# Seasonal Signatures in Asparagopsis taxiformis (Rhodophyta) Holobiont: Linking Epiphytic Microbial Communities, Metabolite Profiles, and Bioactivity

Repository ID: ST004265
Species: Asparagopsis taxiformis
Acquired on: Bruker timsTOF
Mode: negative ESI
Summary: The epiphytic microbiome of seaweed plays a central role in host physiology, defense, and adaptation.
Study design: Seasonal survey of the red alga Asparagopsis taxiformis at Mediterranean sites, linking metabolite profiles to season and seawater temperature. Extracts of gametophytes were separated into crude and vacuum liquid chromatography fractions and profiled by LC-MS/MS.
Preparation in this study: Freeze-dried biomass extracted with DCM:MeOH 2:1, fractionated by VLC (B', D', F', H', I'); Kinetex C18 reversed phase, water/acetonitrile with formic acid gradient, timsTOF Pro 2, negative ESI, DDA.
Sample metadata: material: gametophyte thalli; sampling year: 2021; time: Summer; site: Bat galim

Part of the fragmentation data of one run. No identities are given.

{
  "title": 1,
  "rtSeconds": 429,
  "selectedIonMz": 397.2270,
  "mz_values": [397.2285,397.3033],
  "intensity_values": [100,8]
}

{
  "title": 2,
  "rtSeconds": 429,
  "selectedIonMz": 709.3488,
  "mz_values": [126.9060,325.1827,325.1902,709.3473],
  "intensity_values": [55,46,38,100]
}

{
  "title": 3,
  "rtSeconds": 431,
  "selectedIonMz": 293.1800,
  "mz_values": [293.1787],
  "intensity_values": [100]
}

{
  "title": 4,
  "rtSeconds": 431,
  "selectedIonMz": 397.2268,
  "mz_values": [315.1926,397.2268],
  "intensity_values": [9,100]
}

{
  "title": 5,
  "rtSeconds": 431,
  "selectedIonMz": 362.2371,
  "mz_values": [317.2159,362.2371],
  "intensity_values": [14,100]
}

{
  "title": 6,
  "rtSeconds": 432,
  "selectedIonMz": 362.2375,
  "mz_values": [317.2117,362.2346],
  "intensity_values": [20,100]
}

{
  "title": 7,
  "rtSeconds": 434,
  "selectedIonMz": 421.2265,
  "mz_values": [421.2293],
  "intensity_values": [100]
}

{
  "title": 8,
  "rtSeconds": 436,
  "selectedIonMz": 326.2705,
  "mz_values": [183.0142,326.2725],
  "intensity_values": [62,100]
}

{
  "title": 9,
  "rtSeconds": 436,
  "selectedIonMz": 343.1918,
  "mz_values": [155.1457,283.2266,284.2318,297.2295,297.2408,343.1893],
  "intensity_values": [25,18,49,18,27,100]
}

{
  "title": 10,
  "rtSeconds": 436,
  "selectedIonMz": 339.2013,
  "mz_values": [295.2297,339.2018],
  "intensity_values": [31,100]
}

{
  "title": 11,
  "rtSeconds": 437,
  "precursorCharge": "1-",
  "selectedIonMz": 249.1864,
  "mz_values": [231.1781,249.1869],
  "intensity_values": [36,100]
}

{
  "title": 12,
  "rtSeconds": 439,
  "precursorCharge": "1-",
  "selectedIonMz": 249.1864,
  "mz_values": [233.4261,249.1880],
  "intensity_values": [27,100]
}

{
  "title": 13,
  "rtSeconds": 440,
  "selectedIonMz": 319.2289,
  "mz_values": [319.2289],
  "intensity_values": [100]
}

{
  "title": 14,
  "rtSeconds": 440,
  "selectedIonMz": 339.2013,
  "mz_values": [130.0853,339.2009],
  "intensity_values": [12,100]
}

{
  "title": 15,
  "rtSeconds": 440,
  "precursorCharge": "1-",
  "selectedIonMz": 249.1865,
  "mz_values": [249.1852],
  "intensity_values": [100]
}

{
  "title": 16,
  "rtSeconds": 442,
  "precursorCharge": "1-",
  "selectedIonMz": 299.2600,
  "mz_values": [281.2489,299.2597],
  "intensity_values": [5,100]
}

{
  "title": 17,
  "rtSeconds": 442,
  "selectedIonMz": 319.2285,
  "mz_values": [301.2198,319.2286],
  "intensity_values": [13,100]
}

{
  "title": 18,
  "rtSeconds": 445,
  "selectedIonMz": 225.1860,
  "mz_values": [126.9059,225.1864],
  "intensity_values": [83,100]
}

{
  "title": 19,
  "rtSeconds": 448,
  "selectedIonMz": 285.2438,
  "mz_values": [225.1896,241.2164],
  "intensity_values": [100,87]
}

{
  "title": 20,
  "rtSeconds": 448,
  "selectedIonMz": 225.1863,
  "mz_values": [206.1636,225.1866],
  "intensity_values": [42,100]
}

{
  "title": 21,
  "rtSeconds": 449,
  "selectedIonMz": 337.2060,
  "mz_values": [122.9765,337.2053],
  "intensity_values": [14,100]
}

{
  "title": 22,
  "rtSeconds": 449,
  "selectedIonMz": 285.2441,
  "mz_values": [221.1905,225.1891,285.2440],
  "intensity_values": [100,68,49]
}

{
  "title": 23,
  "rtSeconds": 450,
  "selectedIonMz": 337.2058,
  "mz_values": [337.2053],
  "intensity_values": [100]
}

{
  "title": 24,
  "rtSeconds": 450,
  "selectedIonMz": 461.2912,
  "mz_values": [101.0256,157.0490,175.0631,303.2343,401.3080],
  "intensity_values": [42,68,45,100,61]
}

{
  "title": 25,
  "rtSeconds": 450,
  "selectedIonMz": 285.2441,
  "mz_values": [183.1751,241.2157],
  "intensity_values": [100,95]
}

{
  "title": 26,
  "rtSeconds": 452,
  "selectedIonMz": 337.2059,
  "mz_values": [337.1859,337.2063,337.2748],
  "intensity_values": [13,100,10]
}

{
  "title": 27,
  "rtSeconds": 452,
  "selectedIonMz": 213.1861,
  "mz_values": [213.1866],
  "intensity_values": [100]
}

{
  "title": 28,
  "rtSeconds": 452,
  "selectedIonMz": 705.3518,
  "mz_values": [126.9055,705.3512],
  "intensity_values": [78,100]
}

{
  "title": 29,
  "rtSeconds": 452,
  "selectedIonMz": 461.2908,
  "mz_values": [157.0502,158.0558,175.0602,303.2327,304.2315,304.2373,401.3037],
  "intensity_values": [56,20,47,100,19,23,23]
}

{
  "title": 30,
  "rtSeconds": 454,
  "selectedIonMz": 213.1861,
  "mz_values": [170.8464,213.1839],
  "intensity_values": [33,100]
}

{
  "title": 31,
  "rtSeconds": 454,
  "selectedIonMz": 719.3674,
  "mz_values": [126.9045,276.0197,719.3671],
  "intensity_values": [34,18,100]
}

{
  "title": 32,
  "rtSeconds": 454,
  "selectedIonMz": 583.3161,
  "mz_values": [126.9055,583.3167],
  "intensity_values": [49,100]
}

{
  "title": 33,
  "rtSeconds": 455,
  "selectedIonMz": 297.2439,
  "mz_values": [297.2447],
  "intensity_values": [100]
}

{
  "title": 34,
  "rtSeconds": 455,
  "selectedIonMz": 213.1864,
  "mz_values": [213.1874],
  "intensity_values": [100]
}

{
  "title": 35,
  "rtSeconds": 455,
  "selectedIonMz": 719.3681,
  "mz_values": [126.9038,253.0930,719.3680],
  "intensity_values": [27,20,100]
}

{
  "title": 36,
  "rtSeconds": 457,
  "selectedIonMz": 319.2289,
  "mz_values": [319.2282],
  "intensity_values": [100]
}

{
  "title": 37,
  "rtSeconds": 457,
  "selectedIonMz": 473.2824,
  "mz_values": [473.2515,473.2818,473.3844],
  "intensity_values": [10,100,16]
}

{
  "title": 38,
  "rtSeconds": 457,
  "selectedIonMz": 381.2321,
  "mz_values": [319.2278,381.2337],
  "intensity_values": [10,100]
}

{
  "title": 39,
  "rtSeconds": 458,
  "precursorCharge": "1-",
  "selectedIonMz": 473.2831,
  "mz_values": [473.2835],
  "intensity_values": [100]
}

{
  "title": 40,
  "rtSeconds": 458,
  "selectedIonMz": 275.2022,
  "mz_values": [275.1988],
  "intensity_values": [100]
}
